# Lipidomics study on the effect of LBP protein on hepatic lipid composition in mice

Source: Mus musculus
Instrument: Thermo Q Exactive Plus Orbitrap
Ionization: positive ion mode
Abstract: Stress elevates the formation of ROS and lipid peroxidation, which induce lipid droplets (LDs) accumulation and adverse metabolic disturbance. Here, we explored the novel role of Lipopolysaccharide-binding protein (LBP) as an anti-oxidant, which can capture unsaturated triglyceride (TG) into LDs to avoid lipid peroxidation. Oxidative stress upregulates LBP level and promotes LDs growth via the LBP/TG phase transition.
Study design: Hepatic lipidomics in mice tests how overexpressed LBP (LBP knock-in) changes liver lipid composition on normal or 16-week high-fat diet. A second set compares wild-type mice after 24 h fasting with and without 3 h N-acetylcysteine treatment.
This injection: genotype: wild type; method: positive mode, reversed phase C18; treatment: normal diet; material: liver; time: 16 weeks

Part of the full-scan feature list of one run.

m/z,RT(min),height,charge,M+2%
265.2538,3.16,2.4e5,1,-
366.2332,3.16,1.8e5,1,-
434.2211,3.16,6.8e4,-,-
502.2089,3.16,5.5e4,-,-
508.3423,3.18,1.6e5,1,-
623.4563,3.18,8.8e4,2,-
327.3384,3.18,5.7e4,-,-
282.2987,3.18,5.7e4,-,-
268.1999,3.18,5.4e4,-,-
247.2431,3.21,6.7e4,-,-
270.2805,3.25,5.6e4,-,-
441.2552,3.25,4.8e4,-,-
601.4433,3.27,5.9e4,2,-
579.4294,3.27,5.4e4,2,-
424.2846,3.32,7.5e4,-,-
284.2959,3.34,1.1e6,1,-
431.3863,3.34,2.5e5,1,-
228.1970,3.34,2.4e5,-,-
408.3103,3.34,1.9e5,1,-
250.1791,3.34,9.2e4,-,-
694.4694,3.37,6.5e4,1,-
557.4164,3.37,5.0e4,2,-
430.3666,3.37,5.0e4,-,-
298.3118,3.39,2.0e5,1,-
226.1813,3.41,5.0e4,-,-
344.2632,3.44,2.1e5,-,-
510.3946,3.46,1.5e5,1,-
538.3896,3.51,3.8e5,1,-
466.3316,3.55,5.5e4,-,-
431.3863,3.62,2.4e5,1,-
250.1790,3.62,9.3e4,-,-
430.3666,3.62,5.7e4,-,-
228.1970,3.65,2.0e5,1,-
408.3102,3.65,1.1e5,1,-
244.1920,3.67,8.0e4,-,-
424.2845,3.67,6.7e4,-,-
468.3477,3.72,4.9e4,-,-
298.3118,3.76,3.7e5,1,-
678.4746,3.79,2.3e5,1,18
875.7939,3.79,9.8e4,-,-
850.7892,3.79,5.0e4,-,-
905.8402,3.79,4.9e4,-,-
903.8238,3.81,4.9e4,-,-
531.4520,3.85,4.8e4,-,-
491.4595,3.88,6.2e4,1,-
298.3118,4.06,2.3e5,1,-
760.5874,4.11,8.6e4,-,-
467.4596,4.13,1.1e5,1,-
316.3105,4.13,6.1e4,-,-
791.5641,4.20,6.0e4,2,-
552.4052,4.27,5.2e5,1,6
439.4281,4.27,1.5e5,1,-
769.5512,4.27,7.2e4,2,-
747.5379,4.30,1.2e5,2,-
284.2960,4.39,6.7e5,1,-
628.1984,4.39,2.4e5,1,36
725.5248,4.39,1.4e5,2,-
703.5114,4.41,1.5e5,2,-
323.9331,4.41,7.5e4,-,-
681.4985,4.50,1.9e5,2,-
350.8939,4.50,1.5e5,-,-
288.2698,4.50,5.9e4,-,-
510.3579,4.53,6.6e4,-,-
310.3117,4.57,9.8e5,1,-
659.4853,4.57,1.7e5,2,-
332.2937,4.57,1.0e5,-,-
296.9721,4.57,5.5e4,-,-
282.9062,4.60,9.7e4,-,-
546.4391,4.60,5.3e4,-,-
637.4719,4.62,1.6e5,1,-
255.9453,4.62,9.1e4,-,-
418.8816,4.67,1.0e5,-,-
637.9735,4.69,1.1e5,2,-
316.0031,4.69,5.1e4,-,-
615.4588,4.78,1.2e5,2,-
558.4395,4.80,2.8e5,1,-
593.4452,4.80,1.2e5,2,-
298.3116,4.80,7.2e4,-,-
881.7611,4.85,2.6e5,1,-
852.8055,4.85,2.5e5,1,-
874.7899,4.85,2.3e5,1,-
880.8366,4.85,2.1e5,1,-
879.7458,4.85,2.1e5,1,-
902.8203,4.85,1.8e5,1,-
904.8363,4.85,1.8e5,1,-
857.7609,4.85,1.8e5,1,-
878.8184,4.85,1.6e5,1,-
897.7337,4.85,1.5e5,-,-
824.7743,4.85,1.4e5,1,-
873.7334,4.85,9.5e4,1,-
908.8665,4.85,9.2e4,1,-
855.7440,4.85,8.5e4,-,-
851.7925,4.85,8.1e4,-,-
885.7918,4.85,8.0e4,-,-
900.8045,4.85,7.9e4,-,-
896.7227,4.85,7.7e4,-,-
886.7948,4.85,7.6e4,-,-
829.7297,4.85,6.9e4,-,-
853.7306,4.85,6.5e4,-,-
872.7734,4.85,6.5e4,-,-
